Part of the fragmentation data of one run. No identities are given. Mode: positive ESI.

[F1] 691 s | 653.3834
# Strong (above 20% of base peak)
653.390
# Medium (5-20%)
101.061 / 123.039 / 125.131 / 191.960 / 277.220 / 335.226 / 407.183 / 433.203 / 483.263 / 592.368 / 632.647 / 633.887 / 650.428

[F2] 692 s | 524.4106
# Strong (above 20% of base peak)
331.311 / 521.308 / 522.598 / 524.408
# Medium (5-20%)
117.957 / 179.070 / 181.097 / 202.094 / 377.266 / 485.932 / 507.412 / 521.263 / 521.353 / 522.240

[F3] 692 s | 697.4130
# Strong (above 20% of base peak)
697.410
# Medium (5-20%)
142.089 / 186.132 / 205.098 / 209.075 / 253.115 / 341.310 / 353.191 / 368.220 / 380.188 / 381.183 / 443.352 / 526.734 / 625.321

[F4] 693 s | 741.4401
# Strong (above 20% of base peak)
125.003 / 184.072 / 741.435
# Medium (5-20%)
113.133 / 167.034 / 198.860 / 272.153 / 295.148 / 406.797 / 410.297 / 496.236 / 516.628 / 706.476 / 737.478

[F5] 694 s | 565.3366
# Strong (above 20% of base peak)
565.335
# Medium (5-20%)
114.955 / 139.147 / 157.983 / 181.060 / 300.371 / 311.312 / 322.147 / 322.217 / 417.222 / 417.272 / 494.292 / 534.145 / 543.006

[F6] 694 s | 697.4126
# Strong (above 20% of base peak)
697.414
# Medium (5-20%)
98.918 / 118.068 / 126.031 / 136.045 / 146.039 / 184.071 / 211.092 / 316.221 / 329.165 / 393.292 / 493.242 / 544.952 / 695.352

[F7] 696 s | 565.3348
# Strong (above 20% of base peak)
565.333
# Medium (5-20%)
153.022 / 209.085 / 231.031 / 310.308 / 339.180 / 385.243 / 392.338 / 445.118 / 461.833 / 463.814 / 496.361 / 524.911 / 563.365

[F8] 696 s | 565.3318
# Strong (above 20% of base peak)
565.331
# Medium (5-20%)
184.073 / 216.931 / 219.030 / 235.094 / 256.234 / 267.120 / 281.005 / 392.843 / 437.305 / 483.194 / 524.416 / 525.415 / 563.305

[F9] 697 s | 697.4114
# Strong (above 20% of base peak)
697.411
# Medium (5-20%)
137.059 / 171.101 / 197.081 / 240.238 / 255.099 / 289.282 / 333.291 / 461.247 / 503.112 / 532.229 / 626.324 / 694.445 / 695.342

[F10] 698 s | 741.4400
# Strong (above 20% of base peak)
125.000 / 149.045 / 184.074 / 255.116 / 741.442
# Medium (5-20%)
144.996 / 259.233 / 282.280 / 380.187 / 430.948 / 435.299 / 575.503 / 599.491 / 739.424

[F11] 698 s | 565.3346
# Strong (above 20% of base peak)
335.156 / 565.339
# Medium (5-20%)
115.054 / 123.116 / 135.081 / 137.132 / 147.048 / 148.954 / 293.159 / 317.805 / 334.820 / 340.889 / 524.918 / 563.316

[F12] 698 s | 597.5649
# Strong (above 20% of base peak)
597.560
# Medium (5-20%)
81.068 / 155.127 / 184.075 / 193.126 / 285.275 / 290.158 / 310.307 / 383.205 / 425.227 / 435.262 / 435.779 / 465.814 / 509.254

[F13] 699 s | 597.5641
# Strong (above 20% of base peak)
597.564
# Medium (5-20%)
164.985 / 177.063 / 181.084 / 184.887 / 188.109 / 198.972 / 223.035 / 253.132 / 345.281 / 426.799 / 453.765 / 515.103 / 595.271

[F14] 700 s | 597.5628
# Strong (above 20% of base peak)
597.571
# Medium (5-20%)
111.116 / 125.022 / 127.116 / 133.063 / 165.119 / 175.001 / 184.075 / 194.998 / 253.141 / 267.132 / 333.200 / 385.196 / 406.771

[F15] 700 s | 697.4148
# Strong (above 20% of base peak)
697.415
# Medium (5-20%)
123.042 / 179.098 / 184.074 / 201.056 / 221.110 / 225.044 / 233.117 / 280.845 / 329.169 / 381.243 / 413.231 / 504.348 / 694.944

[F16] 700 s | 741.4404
# Strong (above 20% of base peak)
184.076 / 741.432
# Medium (5-20%)
125.097 / 197.045 / 197.076 / 221.082 / 253.265 / 264.271 / 283.117 / 403.177 / 436.295 / 587.400 / 599.498 / 735.929

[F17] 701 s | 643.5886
# Strong (above 20% of base peak)
121.017 / 123.043 / 137.008 / 155.021 / 171.014 / 643.583
# Medium (5-20%)
153.004 / 182.974 / 211.108 / 253.147 / 391.312 / 407.294 / 412.077 / 493.274

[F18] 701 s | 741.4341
# Strong (above 20% of base peak)
184.073 / 741.441
# Medium (5-20%)
95.086 / 121.100 / 141.059 / 151.150 / 181.083 / 277.335 / 383.184 / 458.214 / 462.802 / 507.243 / 574.894 / 738.444

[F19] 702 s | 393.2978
# Strong (above 20% of base peak)
184.076 / 264.271 / 393.294
# Medium (5-20%)
86.095 / 127.111 / 167.032 / 193.124 / 205.086 / 235.896 / 265.272 / 316.170 / 318.139 / 386.340 / 391.186

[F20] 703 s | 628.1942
# Strong (above 20% of base peak)
223.066 / 225.042 / 285.011 / 297.081 / 299.063 / 355.069 / 356.073 / 371.100 / 372.101 / 373.094 / 445.120
# Medium (5-20%)
224.065 / 266.997 / 429.092

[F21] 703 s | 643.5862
# Strong (above 20% of base peak)
121.013 / 137.010 / 153.005 / 155.021 / 171.016 / 641.311 / 643.583
# Medium (5-20%)
133.087 / 173.011 / 203.114 / 252.936 / 461.858 / 624.334 / 640.312

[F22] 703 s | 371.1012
# Strong (above 20% of base peak)
267.000 / 285.009 / 355.072
# Medium (5-20%)
123.042 / 167.060 / 250.966 / 261.232 / 268.976 / 283.036 / 286.009 / 287.011 / 299.069 / 356.083 / 357.077

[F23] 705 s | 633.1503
# Strong (above 20% of base peak)
633.151
# Medium (5-20%)
167.053 / 223.065 / 225.062 / 355.072 / 357.069 / 371.104 / 372.103 / 373.101 / 447.126
# Weak (below 5%)
266.999 / 285.011 / 300.063 / 301.059

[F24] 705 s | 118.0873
# Strong (above 20% of base peak)
118.087
# Weak (below 5%)
75.928 / 76.935 / 94.943 / 101.062

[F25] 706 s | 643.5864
# Strong (above 20% of base peak)
121.015 / 137.009 / 153.004 / 643.580
# Medium (5-20%)
119.001 / 156.019 / 171.013 / 198.852 / 212.095 / 230.142 / 391.306 / 392.307 / 434.288 / 641.347

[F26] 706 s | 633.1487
# Strong (above 20% of base peak)
373.100 / 633.151
# Medium (5-20%)
184.073 / 224.064 / 225.047 / 287.001 / 355.067 / 356.069 / 357.069 / 361.032 / 371.106 / 372.099 / 448.120 / 631.314

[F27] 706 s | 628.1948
# Strong (above 20% of base peak)
223.067 / 225.045 / 266.999 / 285.010 / 297.086 / 355.070 / 356.069 / 371.104 / 372.101 / 373.101
# Medium (5-20%)
207.032 / 299.062 / 359.027 / 445.121

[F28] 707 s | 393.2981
# Strong (above 20% of base peak)
123.041 / 184.073 / 264.266 / 353.286 / 393.299
# Medium (5-20%)
121.105 / 164.084 / 223.133 / 242.146 / 257.111 / 288.114 / 354.166 / 359.280 / 386.180

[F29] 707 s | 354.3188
# Strong (above 20% of base peak)
313.295 / 331.304 / 332.306 / 354.321
# Medium (5-20%)
75.026 / 77.008 / 95.017 / 117.073 / 131.090 / 147.085 / 314.294 / 349.315
# Weak (below 5%)
107.055 / 127.094

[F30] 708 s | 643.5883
# Strong (above 20% of base peak)
121.015 / 137.011 / 153.002 / 171.016 / 391.309 / 643.589
# Medium (5-20%)
155.029 / 169.043 / 253.144 / 259.012 / 259.045 / 392.315 / 467.251 / 634.873

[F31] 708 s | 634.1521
# Strong (above 20% of base peak)
373.096 / 634.153
# Medium (5-20%)
136.052 / 153.091 / 165.095 / 185.144 / 226.048 / 301.056 / 349.170 / 392.002 / 435.771 / 532.837 / 620.649 / 631.341

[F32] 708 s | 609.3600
# Strong (above 20% of base peak)
184.072 / 207.033 / 223.066 / 225.048 / 266.998 / 355.079 / 371.097 / 372.100 / 609.360
# Medium (5-20%)
85.067 / 99.045 / 323.149 / 335.182 / 606.586

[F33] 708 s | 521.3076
# Strong (above 20% of base peak)
157.085 / 359.153 / 519.306 / 521.307
# Medium (5-20%)
113.061 / 123.123 / 165.055 / 170.000 / 181.088 / 237.001 / 287.044 / 335.080 / 388.223 / 519.379

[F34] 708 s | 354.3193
# Strong (above 20% of base peak)
331.303 / 332.308 / 354.318
# Medium (5-20%)
77.005 / 95.019 / 99.065 / 107.054 / 111.063 / 114.081 / 131.091 / 147.086 / 313.292 / 314.295 / 349.316

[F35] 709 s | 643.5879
# Strong (above 20% of base peak)
121.014 / 139.111 / 153.001 / 155.019 / 171.014 / 555.391 / 643.579
# Medium (5-20%)
295.150 / 332.192 / 339.252 / 345.132 / 475.305 / 480.246 / 641.475

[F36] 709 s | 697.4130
# Strong (above 20% of base peak)
697.414
# Medium (5-20%)
82.944 / 108.055 / 179.103 / 218.134 / 267.120 / 427.227 / 439.176 / 517.259 / 626.480 / 676.610 / 691.533 / 695.295 / 695.325

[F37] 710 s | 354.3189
# Strong (above 20% of base peak)
99.067 / 127.094 / 131.089 / 331.303 / 332.302 / 349.311 / 354.318
# Medium (5-20%)
81.071 / 117.073 / 129.073 / 135.928 / 181.087 / 203.048 / 313.290

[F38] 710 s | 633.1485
# Strong (above 20% of base peak)
357.066 / 372.104 / 633.147
# Medium (5-20%)
160.023 / 179.108 / 223.063 / 224.073 / 267.117 / 297.253 / 299.071 / 373.102 / 409.104 / 436.786 / 631.287

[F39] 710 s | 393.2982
# Strong (above 20% of base peak)
184.071 / 264.267 / 393.299
# Medium (5-20%)
115.055 / 140.981 / 190.900 / 231.135 / 233.903 / 235.017 / 243.923 / 265.271 / 281.095 / 379.312 / 389.717

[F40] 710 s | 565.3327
# Strong (above 20% of base peak)
565.332
# Medium (5-20%)
99.084 / 137.095 / 167.074 / 191.071 / 199.074 / 220.012 / 254.983 / 278.976 / 283.234 / 310.311 / 425.219 / 530.758 / 563.638

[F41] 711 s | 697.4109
# Strong (above 20% of base peak)
697.415
# Medium (5-20%)
97.065 / 123.044 / 131.070 / 184.030 / 184.071 / 221.070 / 240.095 / 281.982 / 373.078 / 441.319 / 463.212 / 675.613 / 694.610

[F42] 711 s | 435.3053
# Strong (above 20% of base peak)
125.000 / 184.074 / 264.266 / 425.288 / 433.260
# Medium (5-20%)
80.950 / 81.072 / 83.085 / 99.082 / 193.124 / 214.026 / 248.101 / 302.195 / 374.342

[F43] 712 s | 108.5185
# Strong (above 20% of base peak)
97.010 / 98.014
# Medium (5-20%)
75.944 / 79.000 / 80.942 / 94.012 / 96.019 / 98.949

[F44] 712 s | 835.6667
# Strong (above 20% of base peak)
146.982 / 184.074 / 366.138 / 387.293 / 652.606 / 653.612 / 776.584 / 835.672
# Medium (5-20%)
83.052 / 99.078 / 132.986 / 169.162 / 650.585 / 832.676

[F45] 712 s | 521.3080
# Strong (above 20% of base peak)
521.306
# Medium (5-20%)
103.084 / 170.056 / 188.084 / 199.059 / 227.072 / 250.880 / 342.806 / 440.051 / 461.195 / 492.746 / 496.878 / 507.421 / 519.396

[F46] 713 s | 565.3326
# Strong (above 20% of base peak)
565.333
# Medium (5-20%)
122.975 / 139.076 / 193.980 / 223.098 / 247.996 / 284.296 / 321.027 / 351.837 / 385.194 / 428.223 / 493.186 / 527.133 / 563.367

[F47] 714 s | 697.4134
# Strong (above 20% of base peak)
697.413
# Medium (5-20%)
123.080 / 178.128 / 187.009 / 221.080 / 233.006 / 235.168 / 237.109 / 265.189 / 271.110 / 279.911 / 369.349 / 370.370 / 694.432

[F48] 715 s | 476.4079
# Strong (above 20% of base peak)
476.406
# Medium (5-20%)
107.969 / 123.086 / 155.994 / 251.047 / 262.026 / 283.155 / 416.837 / 474.406
# Weak (below 5%)
147.042 / 305.235 / 307.108 / 350.162 / 353.124

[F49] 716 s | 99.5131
# Strong (above 20% of base peak)
97.010
# Medium (5-20%)
79.001 / 88.007 / 88.999
# Weak (below 5%)
98.011

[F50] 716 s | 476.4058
# Strong (above 20% of base peak)
135.114 / 179.067 / 364.043 / 476.405
# Medium (5-20%)
87.041 / 123.084 / 165.051 / 171.010 / 214.984 / 345.147 / 350.794 / 415.321 / 418.239 / 437.258

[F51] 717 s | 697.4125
# Strong (above 20% of base peak)
697.412
# Medium (5-20%)
119.082 / 179.070 / 184.068 / 214.982 / 227.211 / 252.209 / 275.165 / 295.157 / 360.324 / 404.203 / 440.311 / 557.118 / 676.603

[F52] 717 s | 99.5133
# Strong (above 20% of base peak)
88.006 / 89.002 / 97.010
# Medium (5-20%)
78.998 / 83.996 / 87.007 / 90.002 / 93.005 / 93.060 / 96.011 / 97.075 / 97.954 / 98.006

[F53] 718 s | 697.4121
# Strong (above 20% of base peak)
697.417
# Medium (5-20%)
137.140 / 151.125 / 169.129 / 184.075 / 193.082 / 293.171 / 355.065 / 369.193 / 369.342 / 369.375 / 385.105 / 440.314 / 695.460

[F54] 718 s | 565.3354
# Strong (above 20% of base peak)
325.154 / 565.336
# Medium (5-20%)
85.104 / 183.096 / 205.195 / 227.088 / 251.087 / 282.279 / 295.279 / 310.318 / 312.323 / 490.473 / 495.719 / 563.127

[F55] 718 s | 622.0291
# Strong (above 20% of base peak)
622.028
# Medium (5-20%)
540.003
# Weak (below 5%)
212.919 / 227.928 / 245.938 / 247.932 / 287.946 / 289.943 / 331.956 / 371.966 / 393.969 / 413.980 / 455.990 / 558.011

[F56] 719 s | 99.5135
# Strong (above 20% of base peak)
88.006 / 89.001 / 97.010 / 98.007
# Medium (5-20%)
79.000 / 83.995 / 96.011
# Weak (below 5%)
80.937

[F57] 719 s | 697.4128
# Strong (above 20% of base peak)
697.415
# Medium (5-20%)
80.949 / 181.088 / 210.090 / 227.131 / 239.117 / 267.140 / 271.146 / 329.155 / 381.186 / 440.904 / 516.830 / 693.640 / 694.605

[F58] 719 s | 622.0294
# Strong (above 20% of base peak)
622.029
# Medium (5-20%)
540.009
# Weak (below 5%)
184.070 / 212.918 / 227.927 / 274.933 / 287.948 / 393.969 / 414.979 / 455.988 / 475.996 / 477.987 / 494.007 / 558.021

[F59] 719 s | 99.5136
# Strong (above 20% of base peak)
88.006 / 97.011 / 98.008
# Medium (5-20%)
84.002 / 89.002

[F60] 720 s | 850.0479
# Strong (above 20% of base peak)
184.076 / 808.002 / 809.000
# Medium (5-20%)
204.088 / 225.046 / 227.926 / 299.919 / 319.931 / 372.104 / 543.976 / 597.242 / 609.358 / 694.000 / 850.047

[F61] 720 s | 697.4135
# Strong (above 20% of base peak)
697.415
# Medium (5-20%)
161.136 / 267.003 / 294.150 / 300.271 / 390.735 / 415.228 / 517.055 / 583.160 / 693.402 / 693.626 / 694.614 / 694.650 / 695.628

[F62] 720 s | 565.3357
# Strong (above 20% of base peak)
565.335
# Medium (5-20%)
80.023 / 123.042 / 164.915 / 181.085 / 205.124 / 216.849 / 260.166 / 297.076 / 310.314 / 341.126 / 365.901 / 389.092 / 476.786

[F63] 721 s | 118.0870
# Strong (above 20% of base peak)
118.088
# Medium (5-20%)
76.935
# Weak (below 5%)
80.935 / 94.017 / 98.953 / 100.957

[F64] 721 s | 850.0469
# Strong (above 20% of base peak)
808.002
# Medium (5-20%)
127.145 / 175.987 / 177.003 / 184.075 / 184.969 / 185.948 / 223.065 / 523.962 / 593.332 / 675.982 / 808.996 / 848.487 / 850.038

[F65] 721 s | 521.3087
# Strong (above 20% of base peak)
521.311
# Medium (5-20%)
124.071 / 124.995 / 132.992 / 167.052 / 183.062 / 209.078 / 248.986 / 330.929 / 390.750 / 462.198 / 468.761 / 474.236 / 518.219

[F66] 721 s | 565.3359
# Strong (above 20% of base peak)
565.334
# Medium (5-20%)
111.048 / 135.016 / 165.169 / 168.979 / 176.982 / 215.025 / 221.118 / 271.114 / 287.159 / 309.325 / 340.360 / 397.862 / 552.277

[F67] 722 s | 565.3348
# Strong (above 20% of base peak)
565.336
# Medium (5-20%)
123.043 / 140.067 / 165.059 / 194.119 / 202.963 / 207.017 / 214.928 / 310.305 / 311.316 / 327.339 / 492.195 / 503.688 / 521.841

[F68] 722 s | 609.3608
# Strong (above 20% of base peak)
609.361
# Medium (5-20%)
109.102 / 126.075 / 147.063 / 194.087 / 222.017 / 229.038 / 237.144 / 276.969 / 285.050 / 289.038 / 314.273 / 440.996 / 607.269

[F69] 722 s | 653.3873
# Strong (above 20% of base peak)
653.389
# Medium (5-20%)
114.968 / 125.004 / 135.119 / 184.076 / 187.152 / 263.116 / 268.996 / 369.020 / 371.992 / 411.227 / 435.323 / 649.464 / 650.609

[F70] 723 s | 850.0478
# Strong (above 20% of base peak)
184.076 / 807.996 / 850.046
# Medium (5-20%)
228.910 / 245.940 / 299.064 / 319.926 / 337.948 / 357.076 / 543.959 / 609.355 / 675.969 / 808.995 / 846.566

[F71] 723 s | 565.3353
# Strong (above 20% of base peak)
565.334
# Medium (5-20%)
109.103 / 111.081 / 150.068 / 184.075 / 186.994 / 214.142 / 302.325 / 308.808 / 310.304 / 337.166 / 434.329 / 478.760 / 563.425

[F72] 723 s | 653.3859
# Strong (above 20% of base peak)
653.388
# Medium (5-20%)
117.961 / 127.008 / 137.008 / 184.070 / 235.060 / 237.106 / 248.166 / 248.995 / 265.107 / 295.151 / 405.751 / 492.659 / 609.302

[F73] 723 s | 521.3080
# Strong (above 20% of base peak)
521.307
# Medium (5-20%)
135.119 / 137.069 / 149.042 / 170.050 / 187.068 / 253.149 / 263.246 / 472.744 / 481.284 / 484.417 / 503.094 / 503.458 / 519.269

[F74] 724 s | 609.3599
# Strong (above 20% of base peak)
609.359
# Medium (5-20%)
109.104 / 125.094 / 126.970 / 171.101 / 181.020 / 193.083 / 245.028 / 265.119 / 312.952 / 368.765 / 394.232 / 585.024 / 607.516

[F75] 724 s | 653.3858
# Strong (above 20% of base peak)
653.389
# Medium (5-20%)
75.032 / 123.038 / 137.007 / 163.108 / 171.015 / 179.074 / 184.077 / 189.978 / 190.903 / 223.065 / 487.254 / 524.255 / 650.526

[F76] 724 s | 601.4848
# Strong (above 20% of base peak)
164.989 / 197.015 / 229.003 / 477.308 / 601.484
# Medium (5-20%)
181.114 / 182.000 / 213.009 / 215.022 / 260.835 / 267.030 / 368.216 / 395.809 / 598.295

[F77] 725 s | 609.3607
# Strong (above 20% of base peak)
609.361
# Medium (5-20%)
89.059 / 165.168 / 184.071 / 225.046 / 246.864 / 257.136 / 267.001 / 285.003 / 315.175 / 358.858 / 359.030 / 359.856 / 607.300

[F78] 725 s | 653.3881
# Strong (above 20% of base peak)
653.386
# Medium (5-20%)
113.064 / 183.093 / 185.080 / 211.093 / 225.042 / 237.112 / 240.231 / 264.268 / 307.148 / 543.071 / 550.872 / 632.642 / 651.328

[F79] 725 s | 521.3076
# Strong (above 20% of base peak)
521.307
# Medium (5-20%)
87.044 / 158.954 / 211.108 / 223.100 / 225.186 / 255.113 / 293.169 / 332.940 / 460.385 / 488.907 / 497.406 / 507.433 / 519.268

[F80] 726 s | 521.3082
# Strong (above 20% of base peak)
521.310
# Medium (5-20%)
126.055 / 236.003 / 243.052 / 247.167 / 258.109 / 289.206 / 295.154 / 331.147 / 445.818 / 476.895 / 507.415 / 519.265 / 519.357

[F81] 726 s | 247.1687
# Strong (above 20% of base peak)
124.087 / 125.093
# Medium (5-20%)
96.090 / 114.949 / 115.077 / 147.111 / 163.099 / 165.113 / 174.992 / 206.035 / 219.858 / 230.099 / 235.892 / 237.902

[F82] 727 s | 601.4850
# Strong (above 20% of base peak)
178.094 / 179.003 / 183.065 / 197.013 / 198.990 / 213.004 / 251.128 / 282.282 / 309.122 / 427.228 / 473.273 / 493.274 / 502.694 / 599.529

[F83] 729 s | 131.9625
# Strong (above 20% of base peak)
97.009 / 121.968
# Medium (5-20%)
88.006 / 98.008 / 101.012 / 103.956 / 106.016 / 111.020 / 116.972 / 118.028 / 120.028 / 131.962
# Weak (below 5%)
78.993 / 107.014

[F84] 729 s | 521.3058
# Strong (above 20% of base peak)
521.304
# Medium (5-20%)
109.106 / 111.119 / 173.004 / 183.045 / 184.978 / 211.134 / 213.099 / 253.083 / 300.065 / 379.140 / 481.284 / 505.460 / 519.137

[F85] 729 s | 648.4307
# Strong (above 20% of base peak)
123.014 / 125.000 / 153.100 / 184.072 / 253.137 / 264.266 / 280.266 / 322.234 / 350.109 / 393.292 / 645.314 / 645.495 / 645.528 / 648.433

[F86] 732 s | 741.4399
# Strong (above 20% of base peak)
599.501 / 602.534 / 741.441
# Medium (5-20%)
184.074 / 200.971 / 210.994 / 225.040 / 235.131 / 267.113 / 433.312 / 477.326 / 506.110 / 597.489 / 601.467

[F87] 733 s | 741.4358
# Strong (above 20% of base peak)
741.437
# Medium (5-20%)
109.062 / 184.078 / 185.123 / 195.054 / 281.112 / 282.280 / 299.064 / 359.042 / 452.258 / 601.514 / 602.510 / 695.449 / 737.486

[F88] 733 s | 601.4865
# Strong (above 20% of base peak)
197.000 / 213.006 / 601.487
# Medium (5-20%)
80.952 / 180.985 / 184.073 / 198.011 / 214.984 / 229.002 / 229.999 / 281.106 / 330.157 / 337.204 / 427.231

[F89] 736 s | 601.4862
# Strong (above 20% of base peak)
179.000 / 601.486
# Medium (5-20%)
123.042 / 184.080 / 197.011 / 210.987 / 212.001 / 213.007 / 214.998 / 229.004 / 234.198 / 247.017 / 267.092 / 559.998

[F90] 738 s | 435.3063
# Strong (above 20% of base peak)
179.000 / 184.074 / 364.167 / 433.253 / 433.296 / 435.312
# Medium (5-20%)
142.983 / 229.001 / 260.022 / 264.282 / 314.727 / 315.085 / 347.316 / 393.293

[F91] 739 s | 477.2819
# Strong (above 20% of base peak)
477.285
# Medium (5-20%)
80.949 / 155.107 / 156.993 / 184.070 / 193.195 / 196.107 / 215.123 / 247.027 / 271.165 / 281.098 / 307.892 / 420.241 / 475.400

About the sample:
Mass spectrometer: maXis 4G
Run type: blank
Dataset: Nobel twin study blood plasma
Repository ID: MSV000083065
